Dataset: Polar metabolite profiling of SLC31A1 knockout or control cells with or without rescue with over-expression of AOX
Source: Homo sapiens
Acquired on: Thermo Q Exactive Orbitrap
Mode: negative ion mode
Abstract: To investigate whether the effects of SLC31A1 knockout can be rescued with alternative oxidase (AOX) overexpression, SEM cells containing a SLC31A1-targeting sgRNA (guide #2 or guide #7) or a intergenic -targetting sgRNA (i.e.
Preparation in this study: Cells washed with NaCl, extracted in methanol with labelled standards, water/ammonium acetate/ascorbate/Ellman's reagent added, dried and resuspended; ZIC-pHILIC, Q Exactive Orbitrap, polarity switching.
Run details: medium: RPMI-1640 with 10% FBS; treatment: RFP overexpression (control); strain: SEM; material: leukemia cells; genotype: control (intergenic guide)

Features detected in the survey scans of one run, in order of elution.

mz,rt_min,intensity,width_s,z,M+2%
425.094,7.84,2.7e5,26,1,-
267.072,7.84,2.5e5,12,-,-
290.057,7.84,2.4e5,7,-,-
111.020,7.84,2.2e5,23,-,-
459.100,7.84,1.7e5,18,-,-
266.999,7.84,1.6e5,16,-,-
247.063,7.84,1.6e5,6,-,-
333.084,7.84,1.5e5,29,-,-
189.021,7.84,1.4e5,12,-,-
395.065,7.84,1.2e5,17,-,-
186.013,7.84,1.2e5,5,-,-
313.034,7.84,1.0e5,9,-,-
162.967,7.86,3.0e5,6,-,-
199.805,7.86,2.2e5,6,-,-
226.018,7.86,1.5e5,48,-,-
297.039,7.86,1.2e5,7,-,-
397.063,7.86,1.2e5,11,-,-
399.097,7.86,8.7e4,5,-,-
231.032,7.86,7.7e4,6,-,-
335.001,7.88,1.2e5,12,-,-
335.086,7.88,1.1e5,9,-,-
335.077,7.88,1.1e5,11,-,-
335.011,7.88,7.9e4,12,-,-
219.051,7.89,1.1e6,39,-,-
337.048,7.89,8.3e5,9,-,-
201.052,7.89,5.2e5,12,-,-
167.021,7.89,2.4e5,8,-,-
350.043,7.89,2.3e5,15,-,-
144.002,7.89,2.2e5,12,-,-
535.053,7.89,1.7e5,11,1,-
447.077,7.89,1.5e5,23,-,-
160.025,7.89,1.5e5,57,-,-
413.095,7.89,1.3e5,9,-,-
395.045,7.89,1.3e5,6,-,-
405.088,7.89,9.5e4,4,-,-
268.076,7.89,8.6e4,3,-,-
369.014,7.91,1.5e6,9,1,-
446.991,7.91,4.4e5,8,1,-
71.014,7.91,9.9e5,7,-,-
135.022,7.91,9.3e5,13,-,-
515.035,7.91,5.9e5,6,-,-
189.004,7.91,4.4e5,32,-,-
371.030,7.91,3.8e5,7,-,-
211.002,7.91,3.7e5,12,-,-
124.988,7.91,3.3e5,24,-,-
353.037,7.91,2.3e5,4,-,-
407.085,7.91,1.8e5,32,-,-
166.032,7.91,1.7e5,8,-,-
341.074,7.91,1.3e5,12,-,-
302.052,7.91,1.3e5,4,-,-
325.998,7.91,1.2e5,4,-,-
227.015,7.91,9.2e4,4,-,-
336.062,7.93,1.6e6,6,-,-
339.075,7.94,1.7e6,9,1,-
117.019,7.94,1.6e6,6,-,-
185.009,7.94,1.3e6,20,-,-
196.055,7.94,1.2e6,10,-,-
105.008,7.94,7.4e5,12,-,-
263.058,7.94,6.7e5,9,-,-
323.009,7.94,5.0e5,6,1,-
329.062,7.94,4.0e5,7,-,-
249.043,7.94,3.9e5,9,-,-
369.086,7.94,3.8e5,7,1,-
338.078,7.94,3.5e5,12,-,-
220.984,7.94,2.8e5,3,-,-
394.009,7.94,2.5e5,7,-,-
357.069,7.94,2.1e5,7,-,-
516.038,7.94,1.8e5,6,-,-
381.067,7.94,1.6e5,7,-,-
321.064,7.94,1.5e5,4,-,-
513.058,7.94,1.0e5,9,-,-
341.019,7.96,1.3e6,10,1,7
487.040,7.96,4.8e5,7,1,-
418.996,7.96,2.8e5,7,-,-
459.045,7.96,2.8e5,9,-,-
167.045,7.96,1.2e6,10,-,-
226.013,7.96,8.7e5,37,-,-
310.067,7.96,6.7e5,7,-,-
133.014,7.96,5.9e5,35,-,-
195.811,7.96,5.0e5,13,-,-
281.058,7.96,4.2e5,5,-,-
365.014,7.96,2.7e5,13,-,-
295.013,7.96,2.5e5,6,-,-
322.994,7.96,2.1e5,9,-,-
359.084,7.96,1.7e5,9,-,-
383.085,7.96,1.6e5,3,-,-
403.556,7.96,1.4e5,9,-,-
247.027,7.96,1.4e5,6,-,-
264.062,7.96,1.1e5,4,-,-
308.067,7.98,1.4e6,9,-,-
316.992,7.98,9.1e5,12,1,-
313.024,7.99,1.1e6,7,1,-
321.046,7.99,9.4e5,15,-,-
163.035,7.99,7.0e5,10,-,-
192.989,7.99,3.4e5,6,-,-
112.987,7.99,3.2e5,6,-,-
343.035,7.99,3.2e5,7,-,-
361.078,7.99,3.2e5,69,-,-
351.056,7.99,3.1e5,9,-,-
391.002,7.99,2.5e5,6,-,-
101.005,7.99,1.4e5,6,-,-
353.074,7.99,1.3e5,4,-,-
248.047,7.99,1.1e5,10,-,-
246.047,8.01,2.0e5,7,-,-
189.041,8.01,6.8e5,9,-,-
197.808,8.01,4.7e5,17,-,-
127.999,8.01,4.2e5,57,-,-
228.000,8.01,3.6e5,10,-,-
228.010,8.01,3.3e5,21,-,-
377.035,8.01,2.8e5,10,-,-
335.061,8.01,2.2e5,12,-,-
293.069,8.01,2.1e5,4,-,-
289.057,8.01,1.8e5,4,-,-
401.073,8.01,1.5e5,4,-,-
229.997,8.01,1.3e5,4,-,-
296.016,8.01,1.2e5,4,-,-
237.125,8.01,1.2e5,4,-,-
162.968,8.04,3.9e5,6,-,-
351.094,8.04,2.5e5,9,-,-
178.044,8.04,2.1e5,6,-,-
339.059,8.04,1.9e5,3,-,-
244.023,8.04,1.5e5,4,-,-
291.009,8.04,1.5e5,4,-,-
318.987,8.04,1.5e5,4,-,-
234.062,8.04,1.4e5,4,-,-
325.042,8.04,1.3e5,4,-,-
330.021,8.04,1.2e5,6,-,-
291.084,8.06,1.6e5,6,-,-
249.025,8.06,1.2e6,45,-,-
149.046,8.06,6.0e5,10,-,-
343.053,8.06,4.0e5,6,-,-
217.036,8.06,3.9e5,6,-,-
305.016,8.06,2.6e5,6,-,-
417.067,8.06,2.0e5,4,-,-
578.950,8.06,1.8e5,7,1,-
223.046,8.06,1.8e5,4,-,-
315.057,8.06,1.6e5,6,-,-
237.062,8.06,1.5e5,7,-,-
145.004,8.09,1.1e6,7,-,-
135.038,8.09,9.2e5,10,-,-
155.000,8.09,7.1e5,6,-,-
158.994,8.09,4.4e5,7,-,-
311.053,8.09,3.1e5,9,-,-
312.066,8.09,2.2e5,7,-,-
497.023,8.09,1.9e5,4,-,-
316.037,8.09,1.4e5,18,-,-
227.016,8.09,1.4e5,4,-,-
85.030,8.11,9.4e5,7,-,-
216.994,8.11,5.2e5,9,-,-
331.029,8.11,4.9e5,4,1,-
288.041,8.11,3.4e5,17,-,-
112.986,8.11,3.0e5,27,-,-
244.023,8.11,2.7e5,4,-,-
366.057,8.11,2.7e5,4,-,-
248.974,8.11,2.7e5,4,-,-
322.049,8.11,2.1e5,10,-,-
214.997,8.14,1.6e6,9,-,-
196.986,8.14,4.4e5,7,-,-
178.975,8.14,4.2e5,6,-,-
214.013,8.14,4.1e5,9,-,-
202.973,8.14,3.8e5,12,-,-
152.996,8.14,3.4e5,18,-,-
86.001,8.14,3.2e5,14,-,-
339.046,8.14,2.6e5,4,-,-
313.018,8.14,2.6e5,9,-,-
233.031,8.14,2.3e5,4,-,-
88.012,8.14,2.3e5,20,-,-
237.125,8.14,2.2e5,4,-,-
315.034,8.14,2.2e5,14,-,-
318.036,8.14,1.9e5,4,-,-
285.038,8.14,1.5e5,4,-,-
383.048,8.16,1.7e6,9,1,3
405.030,8.16,1.3e5,11,-,-
395.064,8.16,9.0e4,9,-,-
145.024,8.16,1.6e6,9,-,-
391.033,8.16,1.4e6,6,1,-
289.038,8.16,1.3e6,18,1,-
365.054,8.16,8.6e5,9,-,-
210.983,8.16,7.7e5,57,-,-
155.000,8.16,7.5e5,5,-,-
362.042,8.16,7.1e5,11,-,-
317.033,8.16,6.2e5,18,-,-
345.028,8.16,4.1e5,9,1,-
390.037,8.16,3.9e5,6,-,-
364.058,8.16,3.8e5,5,-,-
228.010,8.16,3.0e5,8,-,-
88.040,8.16,2.2e5,12,-,-
379.070,8.16,2.2e5,5,-,-
321.083,8.16,2.2e5,6,1,-
299.022,8.16,2.1e5,11,-,-
387.057,8.16,1.9e5,5,-,-
332.072,8.16,1.7e5,5,-,-
308.981,8.16,1.6e5,6,-,-
352.016,8.16,1.5e5,5,-,-
393.068,8.16,1.4e5,12,-,-
406.071,8.16,1.4e5,5,-,-
338.045,8.19,8.7e5,9,-,-
235.046,8.19,8.0e5,42,-,-
140.983,8.19,7.9e5,14,-,-
148.994,8.19,4.8e5,9,-,-
133.014,8.19,3.9e5,36,-,-
293.041,8.19,3.4e5,12,-,-
371.047,8.19,3.1e5,8,-,-
563.950,8.19,2.7e5,9,1,-
296.015,8.19,1.7e5,5,-,-
390.076,8.19,1.4e5,5,-,-
487.095,8.19,1.4e5,6,-,-
379.033,8.19,1.3e5,11,-,-
469.030,8.19,1.2e5,6,-,-
259.985,8.19,1.2e5,8,-,-
228.000,8.21,2.2e5,9,-,-
226.018,8.21,2.2e5,34,-,-
199.025,8.21,2.2e5,6,-,-
515.090,8.21,1.9e5,17,1,-
365.074,8.21,1.6e5,8,-,-
358.016,8.21,1.5e5,11,-,-
234.062,8.21,1.5e5,5,-,-
298.026,8.21,1.3e5,5,-,-
246.047,8.21,1.0e5,5,-,-
373.079,8.24,7.7e5,23,1,-
253.057,8.24,4.1e5,12,1,-
233.031,8.24,3.2e5,6,-,-
285.026,8.24,2.9e5,27,-,-
149.046,8.24,2.9e5,12,-,-
158.994,8.24,2.7e5,6,-,-
351.038,8.24,2.1e5,17,-,-
197.808,8.24,2.0e5,6,-,-
283.046,8.24,2.0e5,5,-,-
427.071,8.24,1.2e5,5,-,-
238.978,8.24,1.1e5,5,-,-
291.009,8.24,1.0e5,3,-,-
320.064,8.24,9.8e4,5,-,-
230.986,8.24,9.1e4,5,-,-
263.078,8.24,8.6e4,5,-,-
305.052,8.26,9.5e5,14,-,-
201.041,8.26,7.7e5,31,-,-
174.041,8.26,5.9e5,27,-,-
162.013,8.26,2.0e5,8,-,-
381.049,8.26,1.4e5,12,-,-
477.070,8.26,1.3e5,8,-,-
325.067,8.26,1.2e5,3,-,-
264.073,8.26,1.1e5,5,-,-
664.121,8.26,9.0e4,12,-,-
366.077,8.26,8.8e4,8,-,-
561.970,8.26,8.7e4,9,-,-
303.050,8.26,8.5e4,8,-,-
607.940,8.26,8.3e4,17,-,-
139.985,8.29,4.2e5,17,-,-
323.044,8.29,3.3e5,23,-,-
155.035,8.29,2.7e5,26,-,-
375.999,8.29,1.5e5,18,-,-
222.992,8.29,1.4e5,5,-,-
193.024,8.29,1.3e5,6,-,-
134.046,8.29,1.3e5,6,-,-
361.042,8.29,1.1e5,12,-,-
359.024,8.29,1.0e5,5,-,-
459.100,8.29,9.7e4,9,-,-
421.080,8.29,7.7e4,5,-,-
229.959,8.29,7.7e4,5,-,-
287.058,8.29,7.6e4,5,-,-
206.031,8.31,3.7e5,31,-,-
163.018,8.31,2.8e5,11,-,-
341.019,8.31,2.1e5,5,-,-
209.990,8.31,1.7e5,6,-,-
291.053,8.31,1.6e5,4,-,-
249.042,8.31,1.4e5,8,-,-
250.029,8.31,1.3e5,20,-,-
417.067,8.31,1.2e5,9,-,-
238.065,8.31,1.1e5,6,-,-
461.075,8.31,9.6e4,3,-,-
233.155,8.31,9.1e4,5,-,-
356.056,8.31,8.4e4,5,-,-
320.966,8.31,8.0e4,5,-,-
333.028,8.31,7.9e4,5,-,-
169.014,8.34,1.2e6,15,-,-
125.024,8.34,4.3e5,25,-,-
134.989,8.34,3.1e5,14,-,-
179.020,8.34,2.5e5,17,-,-
193.008,8.34,2.1e5,20,-,-
120.999,8.34,1.9e5,24,-,-
350.042,8.34,1.3e5,5,-,-
138.986,8.34,1.3e5,6,-,-
418.996,8.34,1.2e5,5,-,-
162.970,8.34,1.2e5,6,-,-
467.084,8.34,1.1e5,5,-,-
495.080,8.34,1.0e5,6,-,-
375.076,8.34,1.0e5,6,-,-
220.984,8.34,9.5e4,5,-,-
409.044,8.34,8.9e4,5,-,-
244.986,8.34,8.1e4,5,-,-
151.004,8.36,6.0e5,15,-,-
145.027,8.36,2.1e5,8,-,-
351.075,8.36,1.6e5,6,-,-
367.089,8.36,1.3e5,18,-,-
322.981,8.36,1.2e5,5,-,-
100.012,8.36,1.2e5,19,-,-
118.030,8.36,1.2e5,8,-,-
277.145,8.36,1.1e5,5,-,-
250.065,8.36,8.9e4,5,-,-
328.061,8.36,8.5e4,5,-,-
155.001,8.39,1.2e6,39,-,-
237.062,8.39,1.1e6,25,-,-
135.025,8.39,5.7e5,9,-,-
327.058,8.39,3.8e5,12,-,-
215.033,8.39,3.5e5,30,-,-
141.019,8.39,2.6e5,31,-,-
593.101,8.39,2.3e5,14,1,-
233.067,8.39,2.1e5,15,-,-
164.989,8.39,1.6e5,19,-,-
191.039,8.39,1.5e5,9,-,-
185.010,8.39,1.5e5,6,-,-
311.053,8.39,1.4e5,12,-,-
239.004,8.39,1.2e5,5,-,-
129.056,8.39,1.1e5,15,-,-
276.073,8.39,9.0e4,5,-,-
100.988,8.39,8.6e4,6,-,-
136.994,8.39,7.6e4,6,-,-
325.042,8.41,1.6e5,11,-,-
371.021,8.41,1.4e5,15,-,-
269.031,8.41,9.9e4,7,-,-
301.057,8.41,9.4e4,8,-,-
135.036,8.44,4.8e5,6,-,-
200.998,8.44,2.6e5,22,-,-
255.992,8.44,2.1e5,10,-,-
211.002,8.44,1.7e5,10,-,-
221.067,8.44,1.5e5,13,-,-
88.012,8.44,1.5e5,10,-,-
236.050,8.44,1.0e5,12,-,-
393.094,8.44,8.7e4,11,-,-
366.970,8.44,7.8e4,4,-,-
461.117,8.44,7.7e4,4,-,-
118.051,8.46,1.0e6,13,-,-
168.013,8.46,7.5e5,13,-,-
164.984,8.46,4.9e5,7,-,-
196.055,8.46,2.6e5,12,-,-
215.056,8.46,2.5e5,22,-,-
74.025,8.46,2.2e5,22,-,-
463.110,8.46,1.7e5,25,1,-
345.067,8.46,1.7e5,8,-,-
497.097,8.46,1.1e5,6,-,-
332.036,8.46,1.1e5,4,-,-
162.013,8.46,9.9e4,10,-,-
402.015,8.46,9.3e4,12,-,-
381.068,8.46,8.6e4,3,-,-
335.020,8.46,7.8e4,9,-,-
359.024,8.46,7.6e4,3,-,-
203.020,8.49,1.5e6,13,-,-
336.064,8.49,1.2e6,12,-,-
369.086,8.49,3.7e5,13,-,-
123.062,8.49,3.3e5,10,-,-
373.045,8.49,2.3e5,6,-,-
343.034,8.49,2.3e5,3,-,-
317.051,8.49,1.7e5,12,-,-
231.062,8.49,1.6e5,9,-,-
368.090,8.49,1.5e5,8,-,-
211.025,8.49,1.2e5,7,-,-
451.022,8.49,1.1e5,6,-,-
411.100,8.49,1.1e5,25,-,-
382.068,8.49,9.0e4,7,-,-
238.979,8.49,8.8e4,6,-,-
565.124,8.49,8.6e4,7,-,-
355.034,8.49,8.3e4,10,-,-
601.127,8.49,7.9e4,4,-,-
465.089,8.49,7.4e4,3,-,-
291.072,8.51,8.2e5,27,-,-
213.982,8.51,5.0e5,28,-,-
357.068,8.51,4.9e5,13,-,-
331.088,8.51,3.5e5,12,-,-
353.054,8.51,3.1e5,36,-,-
329.073,8.51,3.0e5,9,-,-
223.000,8.51,2.2e5,12,-,-
207.051,8.51,2.0e5,26,-,-
149.046,8.51,1.5e5,12,-,-
293.069,8.51,1.3e5,6,-,-
156.001,8.51,9.3e4,9,-,-
233.155,8.51,8.4e4,4,-,-
421.012,8.51,8.1e4,4,-,-
71.014,8.54,1.3e6,7,-,-
145.009,8.54,1.2e6,10,-,-
154.062,8.54,6.7e5,13,-,-
353.071,8.54,6.2e5,10,1,-
121.030,8.54,5.6e5,34,-,-
152.989,8.54,4.6e5,33,-,-
383.065,8.54,4.0e5,15,1,-
212.003,8.54,2.5e5,15,-,-
187.022,8.54,2.4e5,9,-,-
137.025,8.54,2.4e5,26,-,-
193.036,8.54,2.4e5,22,-,-
142.015,8.54,1.9e5,13,-,-
269.014,8.54,1.9e5,15,-,-
100.040,8.54,1.7e5,18,-,-
319.031,8.54,1.7e5,9,-,-
161.036,8.54,1.7e5,9,-,-
379.051,8.54,1.6e5,16,-,-
114.020,8.54,1.5e5,12,-,-
157.051,8.54,1.2e5,6,-,-
230.986,8.54,8.7e4,7,-,-
454.092,8.54,8.5e4,3,-,-
401.057,8.56,1.2e5,10,-,-
163.074,8.56,7.1e5,15,-,-
